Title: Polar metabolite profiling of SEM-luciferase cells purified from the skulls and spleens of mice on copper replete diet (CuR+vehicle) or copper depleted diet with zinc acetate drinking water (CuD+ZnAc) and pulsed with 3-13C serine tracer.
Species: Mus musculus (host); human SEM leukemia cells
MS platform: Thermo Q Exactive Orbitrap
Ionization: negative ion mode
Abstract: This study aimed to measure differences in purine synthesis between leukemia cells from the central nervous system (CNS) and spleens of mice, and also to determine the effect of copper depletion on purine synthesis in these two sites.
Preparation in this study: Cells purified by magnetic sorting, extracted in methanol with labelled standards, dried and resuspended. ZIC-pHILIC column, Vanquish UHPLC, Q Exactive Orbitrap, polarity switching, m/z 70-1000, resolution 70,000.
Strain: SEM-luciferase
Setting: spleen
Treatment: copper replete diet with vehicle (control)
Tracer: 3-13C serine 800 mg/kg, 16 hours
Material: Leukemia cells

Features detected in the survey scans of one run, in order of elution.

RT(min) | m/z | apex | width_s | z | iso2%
10.00 | 422.076 | 3.0e5 | 17 | - | -
10.00 | 124.023 | 2.8e5 | 44 | - | -
10.00 | 189.005 | 2.5e5 | 9 | - | -
10.00 | 335.043 | 2.2e5 | 8 | - | -
10.00 | 409.033 | 2.0e5 | 8 | - | -
10.00 | 187.062 | 2.0e5 | 13 | - | -
10.01 | 332.032 | 2.5e6 | 16 | - | -
10.01 | 336.063 | 1.5e6 | 14 | - | -
10.01 | 225.062 | 6.3e5 | 14 | - | -
10.01 | 141.020 | 6.2e5 | 36 | - | -
10.01 | 274.141 | 4.3e5 | 16 | - | -
10.01 | 247.027 | 3.3e5 | 14 | - | -
10.01 | 265.148 | 2.5e5 | 36 | - | -
10.03 | 319.012 | 4.3e6 | 11 | 1 | -
10.03 | 161.046 | 3.8e6 | 18 | 1 | -
10.03 | 133.009 | 2.3e6 | 12 | - | -
10.03 | 318.016 | 1.3e6 | 8 | - | -
10.03 | 305.033 | 1.3e6 | 21 | - | -
10.03 | 215.033 | 1.0e6 | 14 | - | -
10.03 | 230.992 | 9.9e5 | 13 | - | -
10.03 | 133.056 | 8.6e5 | 6 | - | -
10.03 | 125.025 | 8.1e5 | 22 | - | -
10.03 | 132.974 | 7.8e5 | 12 | - | -
10.03 | 434.040 | 6.2e5 | 14 | - | -
10.03 | 132.997 | 4.0e5 | 13 | - | -
10.03 | 238.978 | 3.9e5 | 12 | - | -
10.03 | 293.052 | 3.6e5 | 70 | - | -
10.03 | 133.034 | 2.9e5 | 10 | - | -
10.03 | 198.063 | 2.6e5 | 13 | - | -
10.03 | 337.332 | 2.6e5 | 26 | - | -
10.05 | 350.043 | 1.1e6 | 15 | - | -
10.05 | 252.974 | 1.0e6 | 13 | - | -
10.05 | 239.078 | 8.6e5 | 18 | - | -
10.05 | 295.068 | 7.3e5 | 20 | - | -
10.05 | 352.042 | 6.2e5 | 15 | - | -
10.05 | 201.039 | 5.2e5 | 13 | - | -
10.05 | 321.064 | 4.6e5 | 9 | - | -
10.05 | 296.016 | 3.8e5 | 9 | - | -
10.05 | 217.031 | 3.3e5 | 17 | - | -
10.05 | 119.017 | 3.2e5 | 14 | - | -
10.05 | 279.037 | 3.0e5 | 11 | - | -
10.05 | 423.060 | 2.8e5 | 18 | - | -
10.07 | 423.079 | 3.3e5 | 24 | - | -
10.09 | 71.014 | 2.7e6 | 13 | - | -
10.09 | 259.047 | 5.4e5 | 17 | - | -
10.09 | 393.049 | 5.0e5 | 34 | - | -
10.09 | 125.036 | 4.5e5 | 22 | - | -
10.09 | 136.962 | 3.9e5 | 29 | - | -
10.09 | 86.025 | 3.7e5 | 92 | - | -
10.09 | 282.021 | 2.5e5 | 5 | - | -
10.09 | 325.042 | 2.1e5 | 9 | - | -
10.11 | 133.020 | 2.9e6 | 15 | - | -
10.11 | 133.019 | 2.3e6 | 13 | - | -
10.11 | 303.037 | 1.7e6 | 24 | 1 | -
10.11 | 316.037 | 1.2e6 | 15 | - | -
10.11 | 308.993 | 8.2e5 | 9 | - | -
10.11 | 133.023 | 6.8e5 | 15 | - | -
10.11 | 461.059 | 6.4e5 | 15 | 1 | -
10.11 | 172.002 | 5.2e5 | 17 | - | -
10.11 | 159.011 | 5.1e5 | 15 | - | -
10.11 | 441.071 | 4.8e5 | 10 | - | -
10.11 | 738.987 | 3.8e5 | 12 | - | -
10.11 | 153.020 | 3.7e5 | 14 | - | -
10.11 | 335.033 | 3.4e5 | 16 | - | -
10.11 | 407.065 | 3.4e5 | 6 | - | -
10.11 | 299.961 | 2.9e5 | 7 | - | -
10.11 | 235.046 | 2.7e5 | 9 | - | -
10.13 | 351.039 | 4.3e6 | 16 | - | -
10.13 | 170.994 | 2.2e6 | 16 | 1 | -
10.13 | 641.010 | 5.2e5 | 13 | - | -
10.13 | 137.941 | 5.0e5 | 32 | - | -
10.13 | 465.071 | 4.4e5 | 14 | - | -
10.13 | 362.081 | 2.5e5 | 7 | - | -
10.15 | 315.017 | 2.3e6 | 13 | - | -
10.15 | 133.056 | 7.5e5 | 8 | - | -
10.15 | 314.021 | 6.1e5 | 10 | - | -
10.15 | 684.054 | 4.5e5 | 8 | - | -
10.15 | 380.052 | 2.8e5 | 12 | - | -
10.15 | 481.065 | 2.7e5 | 16 | - | -
10.15 | 377.074 | 2.4e5 | 18 | - | -
10.15 | 190.012 | 2.4e5 | 10 | - | -
10.15 | 343.009 | 2.3e5 | 10 | - | -
10.15 | 209.057 | 2.3e5 | 22 | - | -
10.15 | 505.065 | 2.2e5 | 10 | - | -
10.15 | 163.077 | 2.0e5 | 9 | - | -
10.15 | 285.026 | 1.6e5 | 8 | - | -
10.17 | 323.063 | 3.3e6 | 32 | 1 | -
10.17 | 365.038 | 2.3e6 | 32 | 1 | -
10.17 | 307.032 | 2.0e6 | 16 | 1 | -
10.17 | 629.139 | 2.0e6 | 13 | 1 | -
10.17 | 382.552 | 1.8e6 | 14 | - | -
10.17 | 543.032 | 1.2e6 | 10 | - | -
10.17 | 309.047 | 9.3e5 | 20 | - | -
10.17 | 564.965 | 5.2e5 | 9 | - | -
10.17 | 222.023 | 4.5e5 | 12 | - | -
10.17 | 149.046 | 4.0e5 | 16 | - | -
10.17 | 365.976 | 3.3e5 | 20 | - | -
10.17 | 164.072 | 2.6e5 | 23 | - | -
10.17 | 168.031 | 2.4e5 | 9 | - | -
10.17 | 254.698 | 2.3e5 | 12 | - | -
10.19 | 467.036 | 8.7e5 | 13 | - | -
10.19 | 432.560 | 6.4e5 | 9 | - | -
10.19 | 565.015 | 5.7e5 | 13 | - | -
10.19 | 373.024 | 4.5e5 | 16 | - | -
10.19 | 891.118 | 4.0e5 | 8 | - | -
10.19 | 568.984 | 3.7e5 | 18 | - | -
10.19 | 112.041 | 3.0e5 | 54 | - | -
10.19 | 391.090 | 2.9e5 | 20 | - | -
10.19 | 782.031 | 2.5e5 | 9 | - | -
10.19 | 451.074 | 2.0e5 | 12 | - | -
10.19 | 294.984 | 1.9e5 | 22 | - | -
10.21 | 401.017 | 1.6e6 | 17 | 1 | -
10.21 | 250.973 | 8.5e5 | 14 | 2 | -
10.21 | 502.952 | 8.4e5 | 14 | - | -
10.21 | 153.990 | 5.6e5 | 10 | - | -
10.21 | 426.938 | 3.5e5 | 98 | - | -
10.21 | 257.031 | 3.5e5 | 15 | - | -
10.21 | 379.069 | 3.1e5 | 13 | - | -
10.21 | 263.041 | 3.0e5 | 14 | - | -
10.21 | 195.030 | 2.9e5 | 12 | - | -
10.21 | 91.040 | 2.6e5 | 20 | - | -
10.23 | 380.065 | 7.5e5 | 16 | - | -
10.23 | 306.084 | 3.4e5 | 12 | - | -
10.23 | 213.041 | 3.4e5 | 12 | - | -
10.23 | 269.213 | 2.9e5 | 12 | - | -
10.23 | 91.022 | 2.8e5 | 14 | - | -
10.23 | 493.065 | 2.7e5 | 22 | - | -
10.24 | 168.991 | 3.3e6 | 14 | - | -
10.24 | 277.039 | 6.0e5 | 12 | - | -
10.24 | 116.983 | 4.1e5 | 44 | - | -
10.24 | 154.994 | 3.2e5 | 9 | - | -
10.24 | 210.983 | 2.7e5 | 25 | - | -
10.24 | 182.013 | 2.6e5 | 17 | - | -
10.24 | 82.030 | 2.5e5 | 25 | - | -
10.26 | 393.013 | 1.5e6 | 15 | - | -
10.26 | 408.032 | 1.1e6 | 15 | - | -
10.26 | 389.018 | 1.0e6 | 9 | - | -
10.26 | 477.071 | 7.0e5 | 23 | - | -
10.26 | 866.130 | 4.6e5 | 15 | - | -
10.26 | 197.973 | 4.4e5 | 10 | - | -
10.26 | 388.022 | 3.6e5 | 9 | - | -
10.26 | 426.043 | 3.3e5 | 17 | - | -
10.26 | 410.565 | 3.3e5 | 9 | - | -
10.26 | 433.062 | 3.2e5 | 18 | - | -
10.26 | 198.063 | 2.7e5 | 13 | - | -
10.26 | 185.046 | 1.8e5 | 8 | - | -
10.28 | 197.978 | 1.1e6 | 54 | - | -
10.28 | 249.062 | 4.4e5 | 24 | - | -
10.28 | 154.063 | 2.8e5 | 28 | - | -
10.28 | 405.013 | 2.6e5 | 8 | - | -
10.28 | 243.044 | 2.4e5 | 14 | - | -
10.28 | 260.126 | 2.0e5 | 10 | - | -
10.30 | 135.024 | 9.3e5 | 16 | - | -
10.30 | 297.884 | 8.1e5 | 22 | - | -
10.30 | 653.078 | 5.5e5 | 8 | - | -
10.30 | 197.999 | 4.3e5 | 10 | - | -
10.30 | 218.039 | 3.2e5 | 12 | - | -
10.30 | 387.011 | 2.2e5 | 8 | - | -
10.30 | 328.938 | 1.9e5 | 7 | - | -
10.32 | 197.997 | 1.1e6 | 30 | - | -
10.32 | 386.017 | 1.0e6 | 14 | - | -
10.32 | 203.068 | 6.1e5 | 14 | - | -
10.32 | 154.003 | 4.6e5 | 9 | - | -
10.32 | 240.052 | 3.6e5 | 12 | - | -
10.32 | 171.103 | 3.1e5 | 12 | - | -
10.32 | 327.181 | 2.8e5 | 6 | - | -
10.32 | 207.051 | 1.6e5 | 12 | - | -
10.34 | 289.034 | 2.3e6 | 15 | 1 | 11
10.34 | 197.978 | 1.4e6 | 33 | - | -
10.34 | 326.974 | 1.0e6 | 13 | - | -
10.34 | 267.015 | 3.8e5 | 12 | - | -
10.34 | 181.992 | 3.8e5 | 53 | - | -
10.34 | 226.997 | 3.6e5 | 18 | - | -
10.34 | 497.056 | 3.5e5 | 6 | - | -
10.34 | 247.046 | 3.3e5 | 15 | - | -
10.34 | 197.913 | 2.8e5 | 17 | - | -
10.34 | 409.033 | 2.6e5 | 12 | - | -
10.34 | 168.043 | 2.2e5 | 15 | - | -
10.34 | 294.084 | 2.1e5 | 10 | - | -
10.34 | 224.057 | 1.6e5 | 13 | - | -
10.36 | 535.038 | 1.4e6 | 16 | - | -
10.36 | 135.035 | 1.2e6 | 22 | - | -
10.36 | 295.886 | 9.5e5 | 22 | - | -
10.36 | 134.988 | 4.5e5 | 10 | - | -
10.36 | 135.971 | 3.7e5 | 16 | - | -
10.36 | 83.025 | 3.6e5 | 56 | - | -
10.36 | 105.758 | 2.8e5 | 13 | - | -
10.36 | 261.062 | 2.7e5 | 18 | - | -
10.36 | 198.061 | 2.7e5 | 13 | - | -
10.36 | 107.996 | 2.5e5 | 17 | - | -
10.36 | 168.031 | 1.5e5 | 7 | - | -
10.38 | 217.036 | 2.3e6 | 18 | - | -
10.38 | 228.997 | 2.0e6 | 14 | - | -
10.38 | 72.993 | 1.2e6 | 37 | - | -
10.38 | 319.045 | 1.1e6 | 18 | - | -
10.38 | 103.004 | 1.1e6 | 28 | - | -
10.38 | 307.049 | 1.0e6 | 15 | - | -
10.38 | 279.053 | 9.1e5 | 13 | - | -
10.38 | 89.006 | 5.1e5 | 10 | - | -
10.38 | 102.028 | 4.0e5 | 35 | - | -
